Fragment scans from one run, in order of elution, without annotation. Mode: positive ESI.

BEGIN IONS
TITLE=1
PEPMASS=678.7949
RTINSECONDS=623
220.9945 2
247.1093 3
279.0364 2
291.0754 22
291.9605 3
299.9611 2
334.9903 7
529.2407 2
535.1467 6
573.2748 4
574.2369 4
617.3717 6
658.3276 2
660.4969 4
661.3275 100
662.2404 13
662.4510 5
END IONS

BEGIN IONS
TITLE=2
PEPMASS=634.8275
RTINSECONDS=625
208.8849 2
220.8909 2
264.8413 2
291.0515 11
292.0695 2
335.0609 9
491.1143 5
529.1020 2
530.2512 2
574.2991 2
616.4377 3
617.2960 100
618.2665 16
END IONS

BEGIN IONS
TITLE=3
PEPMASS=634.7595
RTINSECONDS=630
176.9754 4
247.1704 5
248.9908 5
261.9593 2
291.0585 11
304.9279 3
308.0231 3
308.9912 5
333.0378 5
334.9662 20
350.0531 3
369.8041 4
421.0844 3
425.1144 5
440.1786 3
441.2696 3
450.9909 4
466.7717 3
468.9776 4
491.0213 20
520.1891 5
521.0549 3
529.2614 13
530.1784 3
535.9597 2
543.1528 3
545.2122 3
573.2621 12
573.8353 4
601.3652 3
614.2720 3
616.1815 4
616.4020 3
617.3199 100
618.3179 19
633.1470 3
END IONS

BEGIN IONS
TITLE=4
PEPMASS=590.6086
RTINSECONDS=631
177.0329 3
254.9384 3
289.1479 3
291.1077 13
317.3657 2
335.0203 4
361.9996 6
378.9093 6
414.1157 3
429.3032 3
442.1783 3
447.1500 7
448.0220 2
448.9594 2
476.0379 4
485.0578 2
485.9902 2
486.3370 3
514.9911 2
529.3170 31
530.2607 7
545.2306 2
554.4924 4
570.3284 2
571.1984 2
572.2832 6
572.6250 5
573.3129 100
574.2065 22
END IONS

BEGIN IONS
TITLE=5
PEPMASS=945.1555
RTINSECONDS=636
366.1190 3
380.1730 8
381.1937 3
398.1617 8
542.2601 4
686.5117 4
687.4019 4
688.4106 35
689.3932 12
690.3985 3
796.6583 11
797.6308 9
798.6549 100
798.9947 4
799.6385 61
800.6472 14
942.7440 84
END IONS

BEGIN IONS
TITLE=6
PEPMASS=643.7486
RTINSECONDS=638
252.8578 2
312.8968 4
321.1082 2
352.9449 2
382.9568 4
384.9380 4
402.9944 4
433.1436 3
442.9760 69
443.9981 11
459.0304 5
515.2375 4
583.2024 100
584.2456 23
585.2852 10
625.2681 4
627.3126 22
END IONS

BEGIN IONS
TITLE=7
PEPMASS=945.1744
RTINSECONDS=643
380.1987 6
398.1837 3
542.1624 4
591.1801 2
641.4670 2
645.5217 2
687.3711 2
688.4344 41
689.3316 11
689.5516 2
743.7471 3
744.4597 2
749.4912 2
786.6467 2
796.4233 3
797.5156 2
797.7692 3
798.6320 100
799.6089 54
800.6588 12
854.6158 2
861.3863 5
861.5248 3
896.6344 3
907.2355 2
909.0269 2
925.7117 3
942.7236 57
END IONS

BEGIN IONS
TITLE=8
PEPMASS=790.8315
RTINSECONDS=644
221.1109 3
265.0404 5
271.0353 7
271.9698 2
283.0651 3
308.9604 8
314.2448 3
315.0509 16
351.8991 2
353.0593 4
371.0529 2
397.0292 6
421.1866 3
440.9641 6
465.1891 3
510.1573 3
529.1153 3
547.2119 4
573.2716 4
591.2360 17
592.2584 3
597.3430 2
641.3782 3
685.3672 4
686.5379 3
724.6740 4
729.3564 6
741.5100 2
771.5308 8
772.2985 2
772.5843 3
772.8848 9
773.4805 100
774.4526 35
785.5390 10
786.6018 2
END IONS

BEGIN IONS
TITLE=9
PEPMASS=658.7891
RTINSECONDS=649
220.8089 4
265.0029 4
271.0469 8
283.0225 3
308.9318 5
311.0782 2
315.0787 12
352.9641 3
371.0493 3
415.0884 3
459.0729 25
460.0161 3
509.1758 2
553.2774 5
597.3509 5
638.3637 3
640.2381 2
641.3936 100
642.3367 18
END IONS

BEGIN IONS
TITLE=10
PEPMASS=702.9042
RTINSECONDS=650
221.0323 10
264.9523 9
270.0476 2
271.0209 9
282.9674 3
309.0435 6
311.0500 2
314.3347 2
314.8112 5
315.0525 7
397.0494 5
397.9597 2
415.0306 4
421.1140 4
459.0851 3
465.2124 3
503.1137 25
504.2839 3
553.3151 4
597.1357 3
597.3615 4
641.3535 6
655.3394 2
684.6770 7
685.4157 100
686.3864 25
END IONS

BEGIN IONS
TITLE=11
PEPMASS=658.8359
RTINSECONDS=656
220.9706 5
265.0535 3
267.0038 3
270.8541 2
271.1481 3
283.0762 5
314.7621 3
315.0456 4
353.0348 3
370.9244 3
415.0365 3
459.0800 28
553.3395 4
597.3646 4
641.3696 100
642.0460 5
642.3207 14
END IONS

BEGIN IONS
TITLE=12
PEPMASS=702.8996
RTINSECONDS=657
221.0063 8
264.9766 9
270.9760 7
308.9955 6
311.0162 2
314.3225 2
314.7954 3
315.0481 7
352.9887 4
371.0614 4
397.0352 3
415.0536 4
441.0621 3
459.0534 3
465.1390 3
485.0279 2
503.1104 36
504.0985 9
553.2575 2
597.2896 5
642.2007 3
684.5490 5
685.4070 100
686.3824 22
END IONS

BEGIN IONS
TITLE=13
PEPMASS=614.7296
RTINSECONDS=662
177.0313 2
220.9709 6
264.9939 3
270.7805 2
271.0914 4
283.0439 3
309.0150 4
315.1001 9
327.0351 4
352.9775 2
371.0196 4
377.1261 2
415.0515 42
415.9910 6
509.2132 5
553.2239 5
597.3349 100
598.3471 15
END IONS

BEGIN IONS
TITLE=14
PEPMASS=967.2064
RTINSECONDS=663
264.9734 5
311.0636 3
314.7792 4
315.0667 5
327.7299 4
353.0779 4
353.9811 4
355.0904 4
396.9978 7
399.0294 3
442.0620 4
528.1991 3
529.0963 12
553.3018 3
573.3135 5
597.3481 3
641.2260 3
730.4948 5
767.0917 3
767.4515 16
768.2897 3
782.5218 4
807.4045 4
830.5537 4
837.2410 3
841.3344 3
880.7720 3
883.6282 12
905.1703 3
905.6643 10
919.4358 6
930.4594 3
948.9568 8
949.6608 100
950.6042 33
951.5853 3
END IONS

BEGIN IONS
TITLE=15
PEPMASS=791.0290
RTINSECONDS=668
264.9296 3
271.0817 10
309.0356 3
310.9497 4
314.3629 3
315.0972 8
327.0241 3
352.9808 13
397.0495 3
440.8270 2
441.1111 3
485.0823 5
503.0637 3
547.2185 2
553.5264 2
591.2542 14
592.2427 4
597.3885 3
624.4612 3
641.4396 3
685.3731 8
686.4712 3
729.4330 7
772.2012 3
773.4285 100
773.9061 2
774.4180 31
END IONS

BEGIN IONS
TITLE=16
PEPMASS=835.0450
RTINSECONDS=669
262.8867 3
264.9955 9
267.0399 7
282.9926 8
309.0069 5
314.0268 5
314.9900 12
315.8988 7
316.1053 4
353.0114 8
397.0552 7
398.0227 6
415.0282 3
440.9435 6
485.0738 4
492.2404 5
509.1671 10
510.0898 2
517.5536 4
529.0497 4
534.7567 3
553.2360 6
574.0615 2
591.2325 5
635.3774 15
636.2721 8
685.4844 3
728.7167 3
729.3869 9
729.9910 4
730.3699 3
773.4767 6
815.4597 3
816.6695 14
817.4679 100
818.4607 44
END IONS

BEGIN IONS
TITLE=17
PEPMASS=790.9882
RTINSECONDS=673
221.1077 3
239.0431 3
267.0502 3
270.9991 11
282.9047 2
314.7621 4
315.0370 7
336.9282 2
352.9887 5
354.9352 3
371.0107 4
396.9722 5
416.8344 3
441.0402 3
485.1275 4
503.1044 5
547.1622 3
552.9010 3
590.5383 4
591.2224 18
592.3119 3
685.1774 4
723.4656 2
725.7416 2
730.3828 5
755.3433 4
772.2775 2
773.4821 100
774.4310 26
774.7476 5
END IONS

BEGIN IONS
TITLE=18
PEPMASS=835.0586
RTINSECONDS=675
265.0162 3
271.1606 8
298.7434 3
311.0303 5
315.0098 15
330.2745 3
352.7393 3
353.0425 5
358.2668 3
397.0626 5
441.0418 5
442.0531 3
458.9998 3
464.1962 5
478.0547 4
485.1319 3
508.9404 3
529.1160 5
538.9279 3
547.1266 4
573.1210 6
597.3276 3
635.2503 23
706.3687 4
745.3294 3
756.2405 4
759.4285 4
773.4891 11
798.4341 3
814.4620 4
815.4561 9
816.4557 8
816.8605 9
817.4828 100
818.5457 37
831.7406 4
END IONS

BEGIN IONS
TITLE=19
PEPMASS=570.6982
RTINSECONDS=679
177.0101 4
221.0083 3
265.0009 2
271.1698 5
315.0754 4
371.0646 17
372.0371 3
465.2364 4
553.2809 100
554.2533 28
END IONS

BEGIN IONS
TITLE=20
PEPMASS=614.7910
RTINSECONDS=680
177.0758 3
221.0683 4
271.0692 6
283.0757 3
308.9044 4
314.9566 7
316.1463 2
327.0194 2
415.0460 22
416.0132 3
509.2646 6
553.2892 4
596.7370 5
597.3113 100
598.2968 16
END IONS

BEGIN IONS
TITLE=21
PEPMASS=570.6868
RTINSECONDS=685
177.0144 5
221.0522 3
264.9739 3
271.0881 6
315.1201 6
353.0365 2
371.0517 20
372.0250 3
465.2531 3
509.1359 3
553.2866 100
554.2645 23
END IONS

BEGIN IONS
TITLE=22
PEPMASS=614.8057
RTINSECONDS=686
176.9719 4
221.0233 4
265.0286 3
271.1116 6
315.0456 9
327.1312 3
415.0500 17
416.0288 4
431.9944 2
509.2878 5
553.3370 2
597.3151 100
598.3271 14
END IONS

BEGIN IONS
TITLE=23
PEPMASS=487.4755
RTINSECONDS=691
173.0529 7
185.0532 9
199.0207 3
221.0218 17
280.1768 3
291.0841 8
305.1463 10
317.2090 7
338.8344 14
340.1957 5
376.9908 5
388.8015 5
399.9905 20
410.2258 24
413.8654 3
421.2405 22
422.8968 15
427.0225 29
430.0518 3
442.1458 5
443.0229 4
444.3021 6
464.3661 5
467.8345 18
468.1766 100
469.1229 29
470.3945 5
471.1588 14
END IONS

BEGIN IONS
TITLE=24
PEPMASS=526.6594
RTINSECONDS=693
221.0340 3
315.1479 3
327.0255 12
508.2201 4
509.2094 100
510.2307 25
END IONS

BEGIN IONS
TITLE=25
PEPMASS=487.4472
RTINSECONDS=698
174.8961 4
187.9887 5
188.8016 5
228.8350 15
246.9904 29
256.2411 28
264.8655 19
269.2399 12
285.9594 21
318.1154 13
358.9905 21
374.2090 9
375.0845 12
376.9269 7
379.2090 15
404.6817 9
425.1969 100
426.0927 13
426.3139 30
442.0222 5
451.0833 5
457.2099 7
465.4277 11
467.1460 4
468.1622 34
468.8335 7
470.2389 6
484.8032 10
END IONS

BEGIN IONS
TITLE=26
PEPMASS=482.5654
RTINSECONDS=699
226.8584 5
228.9055 3
283.0131 13
283.9855 3
398.9751 5
399.9041 2
464.1232 4
464.5203 2
465.1828 100
466.1606 22
END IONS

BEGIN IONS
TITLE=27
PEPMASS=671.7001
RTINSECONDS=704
250.9410 2
252.8937 2
312.9270 6
313.8954 2
330.9798 2
382.9378 4
442.9613 98
443.9713 14
444.9268 2
461.1073 4
551.2334 7
601.3236 2
611.2778 100
612.2857 34
613.2454 8
END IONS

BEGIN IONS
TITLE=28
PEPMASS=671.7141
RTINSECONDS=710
312.8790 5
323.0184 7
323.2117 8
329.2052 6
352.9874 9
354.8656 6
417.0726 7
441.1050 8
442.9222 96
459.1213 24
479.1961 14
485.0846 8
495.2093 6
501.1468 7
505.1405 12
509.0048 7
513.1818 7
515.1468 5
551.1372 6
559.3799 6
564.3353 5
573.3967 6
598.4004 9
611.2210 100
611.3481 14
612.2158 28
612.5306 10
613.3506 11
651.0863 8
651.3377 10
652.5869 15
653.4821 5
654.3526 57
654.9685 12
655.3115 77
669.4506 12
END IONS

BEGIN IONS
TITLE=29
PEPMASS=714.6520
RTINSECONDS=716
310.0643 6
313.1700 4
366.0213 6
549.1943 2
622.3708 7
623.3630 4
638.4678 4
639.4895 4
640.3942 82
641.3422 19
665.6790 2
666.3101 6
693.3715 2
694.5150 10
695.1650 3
695.4323 4
695.5916 3
696.4245 100
697.3694 27
END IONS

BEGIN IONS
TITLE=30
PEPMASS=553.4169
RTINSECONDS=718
168.8822 21
183.0459 28
210.8029 21
237.1190 20
238.9478 40
240.0955 17
282.9237 35
304.9916 28
313.1508 74
317.1467 20
327.0284 96
345.0474 51
368.2408 15
370.9742 29
372.0218 21
385.3029 15
391.0531 23
418.8964 100
418.9962 22
421.1363 27
432.8383 24
433.0903 23
436.2654 15
442.2817 17
480.1197 27
492.2545 30
510.3359 22
511.1389 26
524.3657 18
533.2338 18
534.2531 32
535.2524 24
536.1266 33
536.4564 75
537.2976 32
544.0220 18
END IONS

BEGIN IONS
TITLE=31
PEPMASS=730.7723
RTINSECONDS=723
220.9990 6
265.0035 4
266.9993 3
298.8615 3
299.0773 4
309.0206 7
327.0994 2
342.8605 2
343.1343 7
352.9941 7
371.0011 4
397.0332 2
414.9904 5
440.8133 2
441.1149 3
449.1585 4
459.1049 5
493.1558 3
502.6932 3
503.1371 36
504.0837 4
582.2950 3
609.5115 2
625.3461 3
626.1804 3
669.4454 7
670.4467 3
683.5667 4
684.4361 5
711.2215 2
712.4537 2
712.8712 5
713.4399 100
714.4108 31
END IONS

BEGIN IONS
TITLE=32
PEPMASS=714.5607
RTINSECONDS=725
309.9797 6
311.0401 2
365.9703 4
403.6503 2
435.1068 3
475.1289 4
622.2866 5
623.4244 2
638.3265 3
640.3584 90
641.3390 16
657.4790 2
666.3815 5
669.3919 5
670.4438 2
694.2244 2
694.4875 3
695.1677 3
695.4836 5
696.4266 100
697.4101 20
END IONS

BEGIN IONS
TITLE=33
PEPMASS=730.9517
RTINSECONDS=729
211.0441 3
220.9650 6
264.9904 5
282.9571 2
298.8024 2
299.1219 3
300.0455 2
309.0435 5
327.0492 2
342.8888 7
343.1684 2
344.0119 2
352.8621 3
353.0930 2
370.4397 3
397.0050 4
405.1810 2
414.9689 2
441.0259 3
449.2021 6
459.0411 2
503.1468 24
504.1386 5
537.3086 2
564.2935 2
617.4163 3
625.3506 5
669.1353 2
669.4389 5
683.3859 3
684.4006 2
712.4034 3
712.6260 7
713.4493 100
714.0618 5
714.4810 29
END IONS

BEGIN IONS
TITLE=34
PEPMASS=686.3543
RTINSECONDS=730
220.9982 5
265.0468 3
282.1505 3
283.1320 3
298.8740 2
299.1707 2
308.9579 4
343.0703 7
353.0061 2
371.0976 5
429.0539 3
441.0863 2
459.0822 20
460.0723 3
581.2751 5
625.3702 7
630.6188 3
648.6577 9
649.5891 5
666.6916 100
667.6805 44
668.6877 13
669.3879 73
670.4510 9
END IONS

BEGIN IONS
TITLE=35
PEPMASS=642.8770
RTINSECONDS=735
220.9623 5
239.0858 2
283.0215 2
327.0498 3
342.9082 2
371.0207 4
397.0126 3
415.0310 29
537.2889 4
581.2800 3
625.3651 100
626.3849 24
END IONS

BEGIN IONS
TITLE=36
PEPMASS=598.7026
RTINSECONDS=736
177.0175 5
211.0833 2
221.0219 4
265.0031 2
298.9510 3
308.9864 3
327.0245 3
343.0656 4
371.0499 23
372.0494 3
493.1628 4
537.3018 3
580.6364 2
581.2944 100
582.3010 20
END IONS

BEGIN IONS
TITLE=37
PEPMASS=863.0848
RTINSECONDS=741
265.0379 7
283.1170 2
298.9874 6
299.1716 3
308.8730 4
309.0629 4
326.9885 2
342.7338 4
343.1089 9
344.0707 2
353.0087 5
355.0959 2
397.0313 3
415.0482 5
485.1505 3
493.1678 3
547.1788 6
581.2212 4
625.3745 4
635.2493 23
669.3856 2
713.3629 2
714.5406 2
801.5794 4
802.5696 3
844.4862 2
844.8722 6
845.5641 100
846.5479 33
END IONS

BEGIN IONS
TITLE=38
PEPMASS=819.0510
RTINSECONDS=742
255.1342 2
264.9584 6
283.0267 2
299.0499 10
300.1531 2
309.0209 6
327.0286 3
342.1571 3
343.0690 11
353.0497 5
397.0078 4
414.9804 3
440.9920 4
485.1368 3
503.1022 3
547.1973 2
581.3536 2
591.2170 19
592.2873 4
669.3846 4
713.3552 5
757.5940 6
758.3486 2
801.5200 100
802.4614 43
END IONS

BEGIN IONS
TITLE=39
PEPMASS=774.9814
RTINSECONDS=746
223.0139 2
265.0061 2
298.7578 4
298.9687 5
308.9702 4
343.1684 11
352.8624 3
353.0400 2
397.0592 3
449.1505 4
459.0193 5
493.1070 2
494.2238 4
537.2583 2
547.1973 27
548.1796 2
625.3318 3
669.4232 7
713.4802 7
756.6658 7
757.4716 100
758.4664 35
END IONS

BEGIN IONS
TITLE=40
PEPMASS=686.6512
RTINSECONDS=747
221.0620 6
265.0421 5
283.0308 3
299.1438 12
309.0055 4
342.2875 2
343.0695 13
352.9994 4
371.0399 3
415.0810 3
449.2463 2
459.1239 25
460.0732 4
493.2538 3
537.2590 3
581.3536 5
625.4357 9
648.7195 2
666.7879 23
667.7852 11
668.8567 8
669.4161 100
670.3531 24
END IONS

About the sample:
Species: Fungi
Instrument: amaZon X
Preparation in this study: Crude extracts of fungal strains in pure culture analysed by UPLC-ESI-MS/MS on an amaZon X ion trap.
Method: UPLC-ESI-MS/MS, amaZon X
Setting: root endosphere isolate
Material: crude extract of pure fungal culture
Project: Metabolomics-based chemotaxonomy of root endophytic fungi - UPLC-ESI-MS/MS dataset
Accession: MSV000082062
